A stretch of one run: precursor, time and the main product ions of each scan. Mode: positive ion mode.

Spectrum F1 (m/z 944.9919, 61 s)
945.0025;100%
849.6130;37%
560.8972;35%
781.7934;34%
511.9098;32%
328.8648;32%
706.8871;32%
363.9121;30%
533.7031;26%
680.7910;26%

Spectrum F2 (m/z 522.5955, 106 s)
522.5956;100%
184.0698;22%
454.1945;11%
337.1025;10%
251.1177;10%
286.1432;9%
242.2851;9%
344.2646;9%
124.9986;9%
185.7857;9%

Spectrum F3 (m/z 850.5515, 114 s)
184.0726;100%
723.4905;25%
782.5629;23%
807.9955;22%
783.5679;16%
577.5151;14%
122.0646;12%
783.6121;11%
793.5803;11%
782.6998;10%

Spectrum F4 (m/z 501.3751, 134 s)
501.3776;100%
109.1016;14%
333.2744;12%
319.2218;12%
192.0398;11%
199.0389;9%
275.0853;9%
442.2056;9%
242.8520;8%
329.1069;7%

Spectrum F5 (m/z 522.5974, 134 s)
522.5966;100%
271.3181;4%
104.1078;4%
307.2776;3%
176.0647;3%
205.1029;3%
460.2523;3%
121.0653;3%
184.0732;2%
476.3447;2%

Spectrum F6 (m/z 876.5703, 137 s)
808.5806;100%
809.5824;40%
184.0764;26%
749.5021;24%
601.5182;23%
819.6189;17%
577.5381;14%
284.0013;14%
266.0056;12%
268.0054;12%

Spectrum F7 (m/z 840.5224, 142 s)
184.0744;100%
783.5650;27%
782.5726;22%
786.6089;17%
837.6070;17%
603.5312;13%
653.5409;12%
258.2426;10%
772.5348;10%
350.8126;10%

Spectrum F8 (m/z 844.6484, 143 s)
184.0746;100%
782.5717;43%
146.9816;35%
783.5659;33%
786.5884;29%
599.4914;21%
787.5842;19%
844.6526;19%
787.6346;18%
784.5575;16%

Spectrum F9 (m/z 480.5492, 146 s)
480.5460;100%
91.0570;15%
442.1004;15%
220.9796;13%
89.0611;13%
392.2552;13%
233.0731;11%
256.3040;11%
337.1098;11%
134.0696;11%

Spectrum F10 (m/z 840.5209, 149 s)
184.0728;100%
782.5690;31%
783.5500;23%
146.9787;22%
723.4856;16%
750.5040;13%
599.5076;13%
836.6127;12%
402.8298;11%
283.2589;11%

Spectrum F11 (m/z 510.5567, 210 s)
510.5606;100%
268.3062;17%
245.0846;15%
283.1757;14%
177.0633;13%
184.8876;13%
286.3087;13%
176.0667;12%
127.1505;12%
288.3203;11%

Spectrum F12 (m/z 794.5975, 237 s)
184.0738;100%
734.5090;17%
391.9372;15%
302.0179;14%
406.9439;14%
146.9824;14%
315.2776;14%
470.0188;14%
322.7978;13%
185.0822;13%

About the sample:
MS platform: maXis
Run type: blank
Method: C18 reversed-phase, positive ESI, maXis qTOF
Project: Cross Sectional CF Sputum Samples
Keywords: cystic fibrosis, sputum
